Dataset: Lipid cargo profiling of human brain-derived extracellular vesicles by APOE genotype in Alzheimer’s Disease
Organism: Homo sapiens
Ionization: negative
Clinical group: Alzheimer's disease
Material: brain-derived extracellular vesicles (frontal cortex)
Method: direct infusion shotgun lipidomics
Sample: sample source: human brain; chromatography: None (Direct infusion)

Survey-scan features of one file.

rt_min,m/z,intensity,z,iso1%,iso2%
0.18,935.671,9.2e4,-,-,-
0.18,702.517,9.2e4,-,-,-
0.19,874.656,3.9e5,-,-,-
0.19,846.662,2.3e5,-,-,-
0.19,861.663,1.4e5,-,-,-
0.19,741.505,1.4e5,-,-,-
0.19,780.569,9.3e4,-,-,-
0.20,779.581,4.6e5,-,-,-
0.20,682.509,1.1e5,-,-,-
0.21,720.383,2.8e5,-,-,-
0.21,777.528,1.1e5,-,-,-
0.21,843.519,1.0e5,-,-,-
0.23,760.552,1.3e5,-,-,-
0.23,721.375,1.9e5,-,-,-
0.23,806.572,1.4e5,-,-,-
0.23,556.318,9.6e4,-,-,-
0.23,760.488,9.3e4,-,-,-
0.23,871.571,8.9e4,1,79,-
0.24,672.272,2.7e5,-,-,-
0.24,765.529,2.5e5,-,-,-
0.24,947.516,1.9e5,-,-,-
0.29,782.497,1.0e5,-,-,-
0.29,918.670,9.2e4,-,-,-
0.30,848.639,6.6e5,-,-,-
0.30,821.632,3.8e5,-,-,-
0.30,782.536,3.2e5,-,-,-
0.30,796.563,3.0e5,-,-,-
0.30,792.554,2.6e5,-,-,-
0.30,918.665,1.9e5,-,-,-
0.30,842.549,1.8e5,-,-,-
0.30,852.507,1.8e5,-,-,-
0.30,818.549,1.3e5,-,-,-
0.30,763.571,1.1e5,-,-,-
0.30,855.505,1.1e5,-,-,-
0.30,656.558,1.0e5,-,-,-
0.30,866.662,9.8e4,-,-,-
0.30,842.529,9.3e4,-,-,-
0.30,724.531,1.8e5,-,-,-
0.30,850.648,1.2e5,-,-,-
0.30,907.536,9.1e4,-,-,-
0.30,870.558,8.9e4,-,-,-
0.31,797.535,1.7e5,-,-,-
0.31,717.528,1.6e5,-,-,-
0.31,698.605,9.1e4,-,-,-
0.31,974.790,8.9e4,-,-,-
0.32,798.532,1.6e5,-,-,-
0.32,889.579,1.2e5,-,-,-
0.32,835.648,9.1e4,-,-,-
0.33,742.941,1.2e5,-,-,-
0.34,810.565,3.5e5,-,-,-
0.34,619.919,9.2e4,-,-,-
0.35,867.521,1.3e5,-,-,-
0.35,619.290,1.1e5,-,-,-
0.35,878.667,9.7e4,-,-,-
0.35,943.805,9.3e4,-,-,-
0.35,682.509,9.3e4,-,-,-
0.35,948.519,9.0e4,-,-,-
0.35,814.597,8.8e4,-,-,-
0.36,792.555,2.5e5,-,-,-
0.36,714.503,1.1e5,-,-,-
0.37,973.786,1.4e5,-,-,-
0.37,782.499,1.0e5,-,-,-
0.39,748.487,9.9e4,-,-,-
0.40,810.563,3.5e5,-,-,-
0.40,895.554,1.1e5,-,-,-
0.41,818.550,1.0e5,-,-,-
0.42,864.613,9.3e4,-,-,-
0.42,845.631,8.8e4,-,-,-
0.43,789.529,9.7e4,-,-,-
0.43,603.533,9.2e4,-,-,-
0.44,848.654,1.8e5,-,-,-
0.44,935.671,8.8e4,-,-,-
0.46,558.334,1.1e5,-,-,-
0.48,782.536,2.6e5,-,-,-
0.48,851.641,1.2e5,-,-,-
0.48,799.567,1.0e5,-,-,-
0.49,859.530,2.5e5,-,-,-
0.49,782.497,1.2e5,-,-,-
0.49,711.627,9.3e4,-,-,-
0.49,642.561,8.9e4,-,-,-
0.50,602.520,3.3e5,-,-,-
0.50,752.561,2.6e5,-,-,-
0.50,760.552,1.5e5,-,-,-
0.50,735.982,1.2e5,-,-,-
0.51,850.637,1.7e5,-,-,-
0.51,832.646,1.2e5,-,-,-
0.51,851.660,1.2e5,-,-,-
0.51,862.525,1.1e5,-,-,-
0.51,823.629,1.1e5,-,-,-
0.51,890.668,1.0e5,-,-,-
0.51,901.546,1.0e5,-,-,-
0.51,780.570,9.9e4,-,-,-
0.51,804.994,9.7e4,-,-,-
0.51,742.499,9.6e4,-,-,-
0.51,859.534,2.2e5,-,-,-
0.51,901.629,9.6e4,-,-,-
0.51,674.269,9.0e4,-,-,-
0.52,559.954,1.1e5,-,-,-
0.54,843.520,9.4e4,-,-,-
0.55,659.539,1.0e5,-,-,-
0.56,824.503,9.8e4,-,-,-
0.57,792.555,2.8e5,-,-,-
0.57,915.590,9.0e4,-,-,-
0.58,948.519,9.2e4,-,-,-
0.62,559.954,9.9e4,-,-,-
0.64,792.555,2.5e5,-,-,-
0.64,788.529,1.8e5,-,-,-
0.64,866.506,1.2e5,-,-,-
0.64,752.552,1.2e5,-,-,-
0.64,818.549,1.1e5,-,-,-
0.64,922.658,1.0e5,-,-,-
0.64,659.948,9.7e4,-,-,-
0.64,669.580,9.7e4,-,-,-
0.64,659.577,9.5e4,-,-,-
0.64,682.509,8.8e4,-,-,-
0.64,810.565,4.3e5,-,-,-
0.64,862.610,1.1e5,-,-,-
0.64,832.645,1.0e5,1,72,-
0.64,619.919,1.0e5,-,-,-
0.64,842.530,9.3e4,-,-,-
0.64,702.546,9.0e4,-,-,-
0.65,930.637,1.0e5,-,-,-
0.65,851.660,9.9e4,-,-,-
0.65,725.533,9.3e4,-,-,-
0.68,796.563,1.8e5,-,-,-
0.72,714.502,9.3e4,-,-,-
0.74,552.274,1.1e5,-,-,-
0.78,796.563,1.7e5,-,-,-
0.78,843.539,8.9e4,-,-,-
0.78,810.566,3.6e5,-,-,-
0.78,735.982,1.3e5,-,-,-
0.79,742.941,8.8e4,-,-,-
0.81,875.613,1.0e5,-,-,-
0.84,820.486,9.7e4,-,-,-
0.85,735.480,1.5e5,-,-,-
0.85,642.947,1.1e5,-,-,-
0.85,779.521,9.1e4,-,-,-
0.86,782.496,1.1e5,-,-,-
0.86,828.575,9.8e4,-,-,-
0.86,794.509,9.6e4,-,-,-
0.87,796.563,2.3e5,-,-,-
0.87,723.498,9.6e4,-,-,-
0.88,631.509,1.2e5,-,-,-
0.88,780.591,1.1e5,-,-,-
0.94,769.573,8.9e4,-,-,-
0.95,744.483,9.7e4,-,-,-
0.98,751.512,1.4e5,-,-,-
0.98,674.268,1.0e5,-,-,-
0.98,907.536,9.7e4,-,-,-
0.99,792.533,5.6e5,-,-,-
0.99,849.644,5.2e5,-,-,-
0.99,810.566,4.6e5,-,-,-
0.99,796.563,3.4e5,-,-,-
0.99,792.556,2.8e5,-,-,-
0.99,681.580,2.5e5,-,-,-
0.99,850.667,2.4e5,-,-,-
0.99,822.635,2.3e5,-,-,-
0.99,687.608,1.8e5,-,-,-
0.99,798.566,1.7e5,-,-,-
0.99,892.646,1.6e5,-,-,-
0.99,750.506,1.5e5,-,-,-
0.99,742.499,1.3e5,-,-,-
0.99,659.577,1.3e5,-,-,-
0.99,915.590,1.2e5,-,-,-
0.99,723.498,1.1e5,-,-,-
0.99,790.504,1.1e5,-,-,-
0.99,574.489,1.1e5,-,-,-
0.99,852.507,1.0e5,-,-,-
0.99,804.994,1.0e5,-,-,-
0.99,866.507,1.0e5,-,-,-
0.99,872.569,9.9e4,-,-,-
0.99,960.937,9.6e4,-,-,-
0.99,819.616,9.5e4,-,-,-
0.99,761.494,9.0e4,-,-,-
0.99,902.606,1.9e5,-,-,-
0.99,759.494,1.7e5,-,-,-
0.99,803.544,1.3e5,-,-,-
0.99,823.567,1.0e5,-,-,-
1.00,782.498,1.0e5,-,-,-
1.01,609.951,9.1e4,-,-,-
1.02,760.552,1.5e5,-,-,-
1.02,702.517,1.1e5,-,-,-
1.02,760.488,1.0e5,-,-,-
1.02,677.493,9.6e4,-,-,-
1.02,715.004,9.6e4,-,-,-
1.02,745.523,9.2e4,-,-,-
1.02,835.648,8.8e4,-,-,-
1.03,836.622,1.2e5,-,-,-
1.03,656.512,1.0e5,-,-,-
1.03,698.624,9.3e4,-,-,-
1.03,652.480,9.1e4,-,-,-
1.05,791.559,1.2e5,-,-,-
1.05,935.670,1.1e5,-,-,-
1.05,584.300,9.9e4,-,-,-
1.05,642.947,9.0e4,-,-,-
1.06,820.547,1.3e5,-,-,-
1.06,862.610,1.3e5,-,-,-
1.06,818.549,9.4e4,-,-,-
1.07,556.318,9.1e4,-,-,-
1.08,714.503,9.8e4,-,-,-
1.12,862.526,9.1e4,-,-,-
1.13,850.558,6.4e5,-,-,-
1.13,657.580,3.3e5,-,-,-
1.13,859.530,2.6e5,-,-,-
1.13,752.560,1.7e5,-,-,-
1.13,889.578,1.4e5,-,-,-
1.13,851.660,1.2e5,-,-,-
1.13,642.560,1.2e5,-,-,-
1.13,761.554,9.4e4,-,-,-
1.13,814.598,9.0e4,-,-,-
1.13,843.552,8.9e4,-,-,-
1.14,682.575,1.4e5,-,-,-
1.14,922.658,1.2e5,-,-,-
1.14,728.525,1.1e5,-,-,-
1.14,769.573,1.1e5,-,-,-
1.14,842.530,1.0e5,-,-,-
1.14,804.570,9.8e4,-,-,-
1.16,792.556,2.2e5,-,-,-
1.16,736.529,9.8e4,-,-,-
1.16,558.333,9.1e4,-,-,-
1.18,750.505,1.3e5,-,-,-
1.18,901.546,1.0e5,-,-,-
1.18,948.519,9.6e4,-,-,-
1.19,791.559,1.0e5,-,-,-
1.23,619.919,1.3e5,-,-,-
1.23,918.669,1.1e5,-,-,-
1.23,869.557,9.7e4,-,-,-
1.24,810.563,3.8e5,-,-,-
1.24,792.555,2.3e5,-,-,-
1.24,827.565,1.5e5,1,71,-
1.24,751.004,1.2e5,-,-,-
1.24,701.495,1.1e5,-,-,-
1.24,824.503,1.0e5,-,-,-
1.25,711.627,1.1e5,-,-,-
1.25,872.640,9.5e4,-,-,-
1.25,832.646,9.2e4,-,-,-
1.25,907.536,9.2e4,-,-,-
1.26,810.566,5.1e5,-,-,-
1.26,780.591,1.4e5,-,-,-
1.26,930.636,1.3e5,-,-,-
1.26,852.507,1.3e5,-,-,-
1.26,780.570,1.2e5,-,-,-
1.26,799.567,1.1e5,-,-,-
1.26,754.517,9.9e4,-,-,-
1.26,725.533,9.1e4,-,-,-
1.26,890.668,9.4e4,-,-,-
1.28,723.498,1.1e5,-,-,-
1.28,885.597,9.1e4,-,-,-
1.33,829.518,1.5e5,-,-,-
1.33,710.472,1.0e5,2,77,-
1.33,835.648,8.9e4,-,-,-
1.34,868.564,1.5e5,-,-,-
1.34,782.496,1.1e5,-,-,-
1.34,777.529,1.1e5,-,-,-
1.34,773.555,1.1e5,-,-,-
1.34,915.589,1.0e5,-,-,-
1.34,682.509,9.0e4,-,-,-
1.36,792.555,3.2e5,-,-,-
1.36,870.556,1.0e5,-,-,-
1.37,892.933,1.2e5,-,-,-
1.39,795.598,1.7e5,-,-,-
1.39,750.506,1.3e5,-,-,-
1.39,836.621,1.2e5,-,-,-
1.39,814.598,1.2e5,-,-,-
1.39,652.480,1.1e5,-,-,-
1.39,763.571,1.1e5,-,-,-
1.39,742.499,1.1e5,-,-,-
1.39,862.526,1.0e5,-,-,-
1.39,760.543,1.0e5,-,-,-
1.39,828.533,1.0e5,-,-,-
1.39,761.493,9.8e4,-,-,-
1.39,574.489,9.3e4,-,-,-
1.39,669.580,9.2e4,-,-,-
1.40,796.563,3.9e5,-,-,-
1.40,863.640,2.0e5,-,-,-
1.40,748.487,1.5e5,-,-,-
1.40,714.502,1.2e5,-,-,-
1.40,842.530,1.2e5,-,-,-
1.40,744.484,1.1e5,-,-,-
1.40,875.613,1.1e5,-,-,-
1.41,895.555,1.2e5,-,-,-
1.41,769.573,9.9e4,-,-,-
1.41,787.857,9.1e4,-,-,-
1.41,779.521,8.9e4,-,-,-
1.43,818.549,1.3e5,-,-,-
1.43,901.629,1.2e5,-,-,-
1.44,789.529,9.7e4,-,-,-
1.44,552.274,9.1e4,-,-,-
1.46,866.505,9.0e4,-,-,-
1.46,659.539,1.0e5,-,-,-
1.46,699.479,9.1e4,-,-,-
1.46,755.543,8.9e4,-,-,-
1.47,782.536,3.0e5,-,-,-
1.47,842.628,1.3e5,-,-,-
1.47,918.670,1.1e5,-,-,-
1.48,686.605,2.6e5,-,-,-
1.48,865.656,2.3e5,-,-,-
1.48,652.481,9.7e4,-,-,-
1.48,740.012,9.5e4,-,-,-
1.48,828.575,9.3e4,-,-,-
1.49,631.509,1.0e5,-,-,-
1.49,869.557,9.7e4,-,-,-
1.49,843.553,9.1e4,-,-,-
1.51,731.489,9.6e4,-,-,-
1.51,870.556,9.5e4,-,-,-
1.52,850.637,1.4e5,-,-,-
1.52,890.669,1.1e5,-,-,-
1.52,671.596,9.5e4,-,-,-
1.52,715.004,9.4e4,-,-,-
1.53,748.989,1.2e5,-,-,-
1.53,803.544,1.0e5,-,-,-
1.53,792.555,2.7e5,-,-,-
1.53,823.568,1.3e5,-,-,-
1.53,656.558,1.2e5,-,-,-
1.53,833.650,1.1e5,-,-,-
1.53,930.637,1.1e5,-,-,-
1.53,843.519,1.0e5,-,-,-
1.53,737.511,9.6e4,-,-,-
1.54,810.565,3.4e5,-,-,-
1.54,860.542,1.5e5,-,-,-
1.54,728.525,1.0e5,-,-,-
1.54,769.518,9.8e4,-,-,-
1.57,602.530,1.2e5,-,-,-
1.60,752.559,2.1e5,-,-,-
1.60,754.518,9.2e4,-,-,-
1.60,819.617,9.0e4,-,-,-
1.62,735.480,1.3e5,-,-,-
1.64,810.566,3.7e5,-,-,-
1.64,792.555,2.4e5,-,-,-
1.64,788.531,2.0e5,1,58,-
1.64,872.570,1.1e5,-,-,-
1.65,659.539,1.3e5,-,-,-
1.65,788.526,1.1e5,-,-,-
1.65,714.503,1.0e5,-,-,-
1.65,814.597,9.9e4,-,-,-
1.65,630.552,9.4e4,-,-,-
1.65,674.269,9.3e4,-,-,-
1.66,901.546,8.9e4,-,-,-
1.67,810.562,4.1e5,-,-,-
1.67,859.530,2.8e5,-,-,-
1.67,792.554,2.1e5,-,-,-
1.67,820.548,1.4e5,-,-,-
1.67,711.627,1.2e5,-,-,-
1.67,804.994,1.1e5,-,-,-
1.67,671.596,9.7e4,-,-,-
1.67,828.534,8.8e4,-,-,-
1.70,711.982,1.4e5,-,-,-
1.70,858.625,1.1e5,-,-,-
1.70,940.832,1.1e5,-,-,-
1.70,773.555,1.1e5,-,-,-
1.70,922.658,9.5e4,-,-,-
1.70,974.790,9.3e4,-,-,-
1.70,818.550,9.0e4,-,-,-
1.75,576.955,1.1e5,-,-,-
1.76,760.488,1.2e5,-,-,-
1.76,780.570,9.8e4,-,-,-
1.77,792.555,2.6e5,-,-,-
1.78,788.528,2.1e5,-,-,-
1.78,827.564,1.5e5,-,-,-
1.78,907.536,1.3e5,-,-,-
1.78,735.982,1.2e5,-,-,-
1.78,698.605,9.2e4,-,-,-
1.78,824.504,8.8e4,-,-,-
1.81,851.640,1.0e5,-,-,-
1.81,832.645,1.0e5,-,-,-
1.84,777.529,1.0e5,-,-,-
1.88,792.555,2.7e5,-,-,-
1.89,782.497,1.2e5,-,-,-
1.89,643.556,1.2e5,-,-,-
1.89,803.544,9.9e4,-,-,-
1.90,748.488,1.4e5,-,-,-
1.90,558.333,1.0e5,-,-,-
1.90,769.573,9.0e4,-,-,-
1.90,669.580,8.9e4,-,-,-
1.91,838.597,1.9e5,-,-,-
1.94,852.507,1.2e5,-,-,-
1.95,789.529,1.0e5,-,-,-
1.96,796.562,2.9e5,-,-,-
1.96,930.637,1.0e5,-,-,-
1.96,836.622,1.0e5,-,-,-
1.96,870.558,9.8e4,-,-,-
1.96,780.593,9.0e4,-,-,-
1.97,827.565,1.4e5,-,-,-
1.97,901.546,1.1e5,-,-,-
1.97,761.493,1.0e5,-,-,-
1.97,759.494,9.8e4,-,-,-
1.97,843.538,9.4e4,-,-,-
1.98,934.944,3.8e5,-,-,-
1.98,868.952,3.1e5,-,-,-
1.98,968.946,3.0e5,-,-,-
1.98,626.952,1.7e5,-,-,-
1.98,842.935,1.4e5,-,-,-
1.98,809.939,1.3e5,-,-,-
1.98,804.956,1.0e5,-,-,-
1.98,875.931,9.6e4,-,-,-
1.98,885.506,9.6e4,1,77,-
1.98,958.924,9.3e4,-,-,-
1.98,671.596,9.0e4,-,-,-
1.99,792.555,2.3e5,-,-,-
1.99,862.610,1.3e5,-,-,-
